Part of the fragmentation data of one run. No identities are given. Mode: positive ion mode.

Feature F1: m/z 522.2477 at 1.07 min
```
505.2220;999
522.2530;597
105.0718;215
385.1583;82
265.1039;77
393.0962;58
449.1436;56
399.1476;42
119.0506;35
129.0579;31
```

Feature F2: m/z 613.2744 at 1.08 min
```
335.1254;999
613.2711;176
301.1412;154
```

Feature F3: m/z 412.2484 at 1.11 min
```
412.2478;999
100.1139;684
403.8000;237
133.0657;186
395.2706;174
324.3372;115
245.1249;85
395.1896;81
133.0822;71
353.1998;68
83.0912;58
395.2592;54
300.1977;47
262.0602;44
```

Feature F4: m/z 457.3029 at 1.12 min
```
457.3036;999
59.0633;339
399.2509;115
337.2050;17
299.1597;13
161.1312;12
199.0730;11
```

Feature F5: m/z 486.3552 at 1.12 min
```
486.3554;999
88.1137;756
399.2527;107
```

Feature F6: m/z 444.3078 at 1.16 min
```
399.2504;999
444.3062;232
299.1608;225
199.0726;128
```

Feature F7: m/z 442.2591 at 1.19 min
```
397.1997;999
442.2555;733
263.1262;294
88.1137;149
85.0301;131
119.0855;111
425.3351;100
133.0640;75
135.0782;67
425.3532;39
144.1053;37
291.1126;32
207.1011;31
159.1196;31
```

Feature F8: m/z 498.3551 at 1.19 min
```
399.2498;999
498.3559;557
299.1638;207
199.0733;103
372.9713;97
338.1143;95
100.1128;53
337.1143;38
327.2111;33
455.2156;33
```

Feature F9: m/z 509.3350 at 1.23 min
```
111.0912;999
509.3349;951
491.2697;66
231.2560;45
133.0837;34
```

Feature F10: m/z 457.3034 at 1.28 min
```
457.3030;999
59.0636;340
399.2494;125
299.1644;21
```

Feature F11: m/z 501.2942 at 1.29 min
```
501.2944;999
59.0632;172
102.1283;77
103.1324;21
399.2500;17
499.6970;13
456.2534;11
199.0779;8
499.7506;8
416.2074;5
```

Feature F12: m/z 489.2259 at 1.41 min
```
489.2264;999
59.0629;209
472.2744;45
416.2145;28
249.1121;26
105.0711;23
431.1752;21
119.0857;16
250.1140;10
133.0645;10
415.2083;9
426.2356;7
134.0699;6
135.0788;6
```

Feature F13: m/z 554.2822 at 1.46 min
```
554.2879;999
413.2705;980
496.3418;110
184.0723;45
279.1656;34
```

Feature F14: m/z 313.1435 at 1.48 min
```
149.0231;999
91.0541;884
313.1471;605
205.0833;290
239.0704;55
65.0406;43
295.2233;41
295.1978;38
253.1843;38
```

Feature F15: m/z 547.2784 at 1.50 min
```
547.2764;999
530.3740;130
59.0628;89
119.0842;51
184.0729;47
383.1403;44
404.2342;34
336.2610;18
133.0847;18
248.2092;17
185.0727;15
427.1404;15
487.1362;15
486.1928;15
```

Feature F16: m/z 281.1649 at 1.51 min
```
151.0284;999
150.0261;893
149.0232;615
281.1661;345
207.0921;220
206.0909;77
123.0335;45
122.0380;42
121.0260;38
205.0883;36
```

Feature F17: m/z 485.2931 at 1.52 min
```
425.1563;999
189.1661;211
71.0625;161
59.0619;136
425.2658;127
443.1745;114
119.0869;107
468.2295;100
365.1345;59
267.1660;38
425.2149;32
383.1819;30
```

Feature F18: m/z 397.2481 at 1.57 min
```
397.2469;999
59.0624;403
133.0632;142
296.1837;121
263.1261;108
207.0955;79
135.0828;54
119.0279;36
119.0900;27
380.2985;26
380.3150;26
380.3343;26
318.9895;24
316.8505;24
```

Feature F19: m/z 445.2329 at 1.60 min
```
389.1246;999
333.0661;412
223.0540;386
59.0630;224
279.1186;151
271.2046;145
335.1709;143
241.0582;81
213.1652;57
117.0076;49
223.0787;49
147.1156;47
296.9937;44
215.1330;43
```

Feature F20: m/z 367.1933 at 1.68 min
```
88.1130;999
367.1983;692
89.1159;374
149.0233;45
301.1498;37
293.2142;36
201.0533;35
```

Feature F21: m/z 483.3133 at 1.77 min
```
483.3094;999
342.2770;867
341.2924;257
342.3031;232
340.2900;206
363.1867;102
466.3660;38
340.3107;37
309.3047;36
59.0656;31
425.1872;26
```

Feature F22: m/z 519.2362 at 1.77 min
```
460.2509;999
459.2468;208
458.2074;181
104.1080;106
314.2866;53
105.1109;47
59.0621;42
146.9807;40
416.2148;36
457.2148;31
```

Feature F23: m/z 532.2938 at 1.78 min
```
473.2639;999
391.3038;537
327.2883;279
146.9815;221
389.3117;105
390.3106;62
472.1768;48
487.2402;39
476.1168;39
239.1614;34
```

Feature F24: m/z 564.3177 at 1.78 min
```
564.3188;999
88.1133;246
413.1989;180
547.2705;179
477.2228;57
547.3010;48
133.0660;38
119.0871;34
435.1649;29
279.1587;25
279.1187;22
229.0020;17
501.2500;17
472.3731;16
```

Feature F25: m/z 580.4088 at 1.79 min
```
522.3542;999
580.4072;175
301.1428;146
302.1455;133
184.0731;125
520.2585;32
```

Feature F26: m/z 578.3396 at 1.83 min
```
518.2538;999
457.1998;981
578.3357;968
88.1138;185
533.2839;52
435.1718;40
475.2054;39
321.2134;39
```

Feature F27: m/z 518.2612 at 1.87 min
```
518.2576;999
459.2461;429
457.2011;405
475.2170;65
313.2742;44
104.1089;42
516.6714;27
192.9578;26
119.0854;20
475.2504;17
401.1806;15
501.2945;13
```

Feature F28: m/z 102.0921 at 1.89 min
```
60.0470;999
102.0916;706
60.0844;187
```

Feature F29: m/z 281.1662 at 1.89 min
```
151.0283;999
150.0269;895
149.0235;539
281.1661;285
207.0916;189
206.0900;95
205.0860;47
122.0302;37
121.0290;37
```

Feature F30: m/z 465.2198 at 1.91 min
```
235.1482;999
465.2185;614
331.1469;595
220.1246;321
237.1647;234
313.1346;121
197.0726;117
223.1458;108
299.1170;103
281.1050;103
259.0115;103
225.0670;92
119.0883;84
213.0496;79
```

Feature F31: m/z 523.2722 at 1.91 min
```
184.0730;999
505.3438;603
185.0750;246
104.1077;188
59.0628;143
521.6885;66
340.2935;53
105.1112;50
125.0005;45
504.3475;44
446.2780;35
```

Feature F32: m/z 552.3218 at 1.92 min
```
509.2613;999
88.1134;871
441.2325;601
506.2575;404
491.2547;206
237.1660;177
226.0252;130
494.2177;120
119.0861;112
465.2271;108
451.1726;107
184.0720;105
492.1756;96
476.2128;94
```

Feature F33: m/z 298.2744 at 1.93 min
```
298.2710;999
151.0302;262
150.0269;197
149.0236;186
281.2559;96
281.1573;89
256.9604;88
281.1744;72
207.0902;69
245.2337;50
206.0927;40
196.9168;31
281.2226;30
281.2431;24
```

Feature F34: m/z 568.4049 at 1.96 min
```
510.3549;999
568.4083;176
184.0730;121
492.3413;45
```

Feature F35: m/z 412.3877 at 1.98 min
```
412.3870;999
59.0623;339
324.3153;135
100.1113;82
354.3327;51
308.3076;48
88.1133;38
85.0247;19
```

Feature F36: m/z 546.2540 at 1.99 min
```
546.2543;999
503.2061;150
518.2431;107
457.1926;103
487.3015;56
529.3749;48
457.2233;48
321.2085;39
529.3555;39
487.2606;37
486.2436;37
161.9665;31
426.2305;23
518.2563;19
```

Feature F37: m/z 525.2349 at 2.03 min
```
525.2357;999
517.3661;54
340.2916;39
438.2933;37
465.1758;36
458.2943;33
473.2690;30
465.2836;25
339.2862;23
516.3530;22
452.1663;19
464.2509;19
518.3038;17
507.3533;17
```

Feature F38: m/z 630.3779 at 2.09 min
```
630.3767;999
531.2734;194
100.1131;57
119.0857;37
397.2009;34
532.3380;33
548.3072;27
263.1289;19
527.2075;18
411.1811;16
133.0635;11
527.1821;10
548.2877;7
262.0779;6
```

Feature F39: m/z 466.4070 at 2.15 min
```
466.4080;999
448.3066;610
294.3081;515
312.3170;361
292.3008;239
293.3037;198
239.1487;196
311.3127;121
310.3106;113
423.2798;98
392.2820;88
446.3057;53
421.3632;49
390.2788;48
```

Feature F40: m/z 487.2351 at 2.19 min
```
444.2541;999
487.2344;926
235.1093;497
281.0712;428
217.0976;252
443.2534;130
426.2487;100
151.0505;80
176.9882;63
```

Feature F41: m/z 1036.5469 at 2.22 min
```
531.2711;999
548.2966;504
506.3577;72
397.1995;59
```

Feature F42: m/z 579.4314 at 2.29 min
```
301.1403;999
579.4298;324
301.2094;302
```

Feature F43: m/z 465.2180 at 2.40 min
```
235.1479;999
331.1458;860
293.3023;427
447.3060;313
465.2164;294
220.1249;293
311.3108;273
292.3000;184
237.1638;163
223.1467;135
422.2088;110
225.0693;84
361.2020;81
391.2722;76
```

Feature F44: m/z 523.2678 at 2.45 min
```
523.2709;999
403.2129;152
59.0632;101
327.2106;28
463.1592;26
184.0677;26
331.1469;24
505.4098;18
184.0845;17
235.1472;15
88.1129;14
185.0694;13
505.3383;11
505.3670;11
```

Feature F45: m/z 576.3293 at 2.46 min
```
576.3272;999
531.2743;653
119.0867;198
397.2025;112
263.1307;75
411.1792;63
133.0661;59
307.1193;41
280.1607;32
```

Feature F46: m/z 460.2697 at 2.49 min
```
460.2684;999
415.2106;454
119.0852;246
281.1355;85
135.0784;67
295.1080;38
425.3628;37
302.1397;34
425.3053;28
397.2068;27
419.1912;24
133.0643;24
443.3299;23
425.3320;22
```

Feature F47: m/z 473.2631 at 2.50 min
```
473.2624;999
59.0627;174
456.2667;17
413.2577;10
301.1424;9
```

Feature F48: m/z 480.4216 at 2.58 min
```
480.4235;999
339.2858;380
239.1499;148
167.9905;43
462.3102;42
133.0871;38
435.3561;35
281.0577;33
427.3483;29
435.3773;26
339.3186;26
420.9940;23
165.0944;21
462.2780;18
```

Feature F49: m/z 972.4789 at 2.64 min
```
637.3036;999
654.3300;360
972.4778;351
581.2408;115
638.3074;78
```

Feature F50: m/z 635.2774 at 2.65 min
```
553.2525;999
635.2833;526
494.3906;196
532.2854;72
617.3980;58
59.0649;39
494.4109;35
```

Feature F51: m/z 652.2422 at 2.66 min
```
635.2881;999
184.0721;142
579.2360;114
637.2920;97
579.2093;89
644.3144;49
185.0779;39
```

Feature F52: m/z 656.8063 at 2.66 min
```
639.3089;999
637.3031;592
583.2493;357
656.8080;241
581.2437;186
640.3073;106
654.3314;93
527.1848;84
582.2488;83
525.1810;42
526.1807;42
638.3013;37
584.2476;37
```

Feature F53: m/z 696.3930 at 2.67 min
```
637.3033;999
59.0632;788
581.2402;316
638.3068;86
694.1333;75
60.0657;71
525.1815;59
```

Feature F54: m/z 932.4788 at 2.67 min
```
637.3030;999
654.3301;588
932.4771;235
581.2356;109
```

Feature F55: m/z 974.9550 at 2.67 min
```
974.9557;999
637.3044;935
659.2850;642
654.3267;252
638.3077;120
581.2391;103
966.4475;48
639.3118;47
660.2880;46
655.3319;29
```

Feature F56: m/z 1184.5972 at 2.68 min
```
531.2730;999
1184.5958;626
548.2991;134
637.3000;87
397.2008;47
654.3270;33
```

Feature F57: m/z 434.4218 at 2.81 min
```
434.4185;999
88.1138;776
417.2160;555
378.0864;317
399.3263;309
417.3090;235
399.2923;216
378.1069;210
321.0334;200
322.0308;182
393.3089;177
381.3163;174
417.3313;165
417.1592;137
```

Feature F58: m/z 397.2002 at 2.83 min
```
397.1971;999
119.0853;473
263.1262;350
133.0669;124
380.3261;82
173.0987;48
119.0292;38
308.2831;37
135.0826;33
379.3551;31
88.1139;25
199.1134;22
81.0349;19
129.0501;18
```

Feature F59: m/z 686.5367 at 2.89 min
```
686.5377;999
669.5047;203
391.2846;157
279.1574;54
149.0228;42
408.3050;30
669.3298;22
626.2346;19
449.2352;18
133.0869;17
625.2831;17
487.3020;17
669.4417;17
429.0789;16
```

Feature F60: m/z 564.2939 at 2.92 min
```
504.2739;999
564.2974;491
443.2246;472
461.2297;59
161.9607;32
```

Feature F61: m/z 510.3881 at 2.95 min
```
510.3854;999
449.2421;215
184.0729;60
104.1076;47
167.9801;47
493.4084;28
283.1755;28
492.3460;20
449.2813;15
493.4336;14
343.2162;12
133.0855;9
492.3228;8
124.9996;8
```

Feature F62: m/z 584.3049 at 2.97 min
```
584.3124;999
539.2551;657
159.0789;127
483.1940;85
526.2668;50
231.0735;49
175.0155;37
220.1745;22
253.1186;22
```

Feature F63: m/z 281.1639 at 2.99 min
```
151.0281;999
150.0257;891
149.0228;569
207.0918;188
281.1664;188
206.0877;82
121.0276;48
122.0337;30
```

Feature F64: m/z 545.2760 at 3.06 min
```
435.1692;999
545.2756;597
229.0021;275
379.1071;106
183.0406;105
165.0298;30
```

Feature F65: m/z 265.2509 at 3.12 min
```
149.0238;999
205.0842;103
121.0260;93
204.9588;64
191.0799;51
223.1027;37
```

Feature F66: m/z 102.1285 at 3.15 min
```
60.0472;999
102.1280;710
60.0831;188
```

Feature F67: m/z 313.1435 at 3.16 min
```
149.0226;999
91.0540;829
313.1444;657
205.0843;344
296.2271;95
296.2015;88
121.0275;42
253.0396;34
```

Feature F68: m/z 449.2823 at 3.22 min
```
367.2816;999
449.2820;313
59.0635;312
389.2635;248
243.0195;143
104.9922;72
147.0194;49
315.2296;48
117.0087;34
```

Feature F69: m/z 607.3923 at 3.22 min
```
301.1409;999
607.3879;904
323.2242;826
329.2430;525
262.9894;50
```

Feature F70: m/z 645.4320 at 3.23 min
```
301.1411;999
367.2844;125
301.0784;43
585.4035;31
```

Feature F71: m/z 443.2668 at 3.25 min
```
323.2248;999
443.2610;986
309.2085;461
383.2462;376
341.2343;50
```

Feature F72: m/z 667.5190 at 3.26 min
```
667.5167;999
309.2112;172
607.4955;159
323.2264;122
383.2487;42
649.5043;7
327.2235;7
353.2476;7
341.2409;7
301.1398;6
```

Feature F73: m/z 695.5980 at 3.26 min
```
351.3076;999
695.5987;348
350.3051;71
```

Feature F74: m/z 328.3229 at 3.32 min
```
328.3211;999
311.2914;127
62.0618;87
311.2183;53
310.3109;46
98.9853;28
293.2409;22
311.2531;20
216.0298;19
293.2140;18
95.0879;18
293.2841;15
67.0559;14
310.2837;11
```

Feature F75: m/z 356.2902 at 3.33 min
```
356.2929;999
339.3264;260
297.2832;75
338.2115;64
339.2943;43
59.0617;43
253.1361;37
321.3066;33
255.1341;30
239.1490;29
321.1712;25
165.1702;18
339.1926;17
339.2420;17
```

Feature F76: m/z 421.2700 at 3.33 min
```
169.0266;999
113.0017;424
339.2061;305
386.3329;303
314.0016;294
368.3394;250
59.0630;193
404.3375;119
361.1429;113
89.0571;101
404.1460;95
256.9469;85
257.0024;76
380.2222;69
```

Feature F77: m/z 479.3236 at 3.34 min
```
479.3244;999
88.1126;492
59.0629;194
89.1167;122
323.2272;24
```

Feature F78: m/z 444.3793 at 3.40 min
```
444.3785;999
59.0625;252
427.3744;250
185.1160;114
324.2294;114
384.2431;43
315.2566;25
323.2363;25
427.4178;24
409.3734;23
323.2168;21
409.2976;21
409.4025;18
384.2665;18
```

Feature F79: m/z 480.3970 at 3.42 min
```
480.3942;999
88.1134;441
308.3301;354
339.2870;271
89.1171;225
326.3446;168
463.3910;163
167.9929;153
420.2059;93
462.3404;84
462.3192;72
437.2883;63
281.1873;44
462.4188;36
```

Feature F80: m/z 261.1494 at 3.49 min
```
98.9762;999
159.0304;495
140.0037;459
201.0629;430
158.9919;402
160.0389;299
160.0005;230
99.9797;117
226.1470;46
178.0042;40
```

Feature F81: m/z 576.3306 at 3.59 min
```
576.3345;999
531.2712;651
119.0860;158
397.2005;128
281.1625;46
280.1670;44
307.1137;40
263.1298;39
133.0641;34
279.1592;32
559.3121;27
149.0213;26
411.1832;24
541.3495;20
```

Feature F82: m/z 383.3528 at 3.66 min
```
301.1407;999
109.1011;564
127.1129;109
365.3445;92
323.2229;55
67.0564;50
81.0730;42
239.2352;34
157.1035;32
```

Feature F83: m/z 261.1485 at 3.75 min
```
98.9755;999
159.0293;553
141.0053;354
201.0605;353
159.0008;334
220.0915;246
99.9788;215
160.0309;210
201.0912;188
140.0042;118
244.1148;104
178.0450;88
160.0398;84
141.0457;79
```

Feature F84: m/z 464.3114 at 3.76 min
```
447.2861;999
74.0982;631
464.3145;455
423.3203;196
181.0262;165
165.0907;132
429.3730;114
447.1086;88
447.3758;84
125.0008;64
184.0733;62
343.0093;55
86.0948;43
```

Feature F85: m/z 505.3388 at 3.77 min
```
505.3383;999
59.0637;219
447.3712;75
149.0213;61
496.8866;59
444.9058;50
338.2190;43
429.3731;43
150.0298;40
497.3716;39
447.4011;25
115.0836;19
145.1007;14
446.3643;12
```

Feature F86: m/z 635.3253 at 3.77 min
```
635.3210;999
579.2595;158
523.2014;119
467.1370;52
219.1719;30
271.2053;23
279.1138;18
335.1788;13
361.0903;12
579.3161;11
163.1085;10
241.1991;10
215.1431;9
411.0747;8
```

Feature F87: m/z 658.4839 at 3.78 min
```
658.4879;999
177.0908;214
459.2518;42
641.4781;25
556.1088;19
133.0623;18
623.4524;15
```

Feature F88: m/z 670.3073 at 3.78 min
```
653.2803;999
597.2195;157
670.2986;143
541.1498;99
653.3647;99
409.0670;53
```

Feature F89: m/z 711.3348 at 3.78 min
```
711.3265;999
266.9850;149
651.3627;109
583.0966;95
413.2749;94
609.1630;70
650.9591;55
583.1266;52
59.0613;48
414.2606;44
609.2108;35
266.9719;35
650.7791;18
609.1359;18
```

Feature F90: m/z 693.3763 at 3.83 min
```
414.2695;999
415.2734;869
578.5217;848
413.2661;521
302.1457;323
301.1405;283
303.1454;173
59.0628;65
676.4922;56
633.1471;33
577.5071;32
```

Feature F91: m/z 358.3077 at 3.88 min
```
358.3048;999
341.0937;223
256.9653;44
229.0395;18
341.2963;11
281.2784;11
152.0645;7
265.0664;7
```

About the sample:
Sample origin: Mus musculus
Study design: Male C57BL6 mice were fed control or high-fat diet, some given streptozotocin, and some switched back from high-fat to control chow (diet reversal). Plasma, sciatic nerve and dorsal root ganglia were collected at 16 or 24 weeks of age to study effects on neuropathy by lipidomics.
Time: 24 weeks of age
Strain: C57BL/6
Treatment: high-fat diet plus streptozotocin
Material: sciatic nerve
Project: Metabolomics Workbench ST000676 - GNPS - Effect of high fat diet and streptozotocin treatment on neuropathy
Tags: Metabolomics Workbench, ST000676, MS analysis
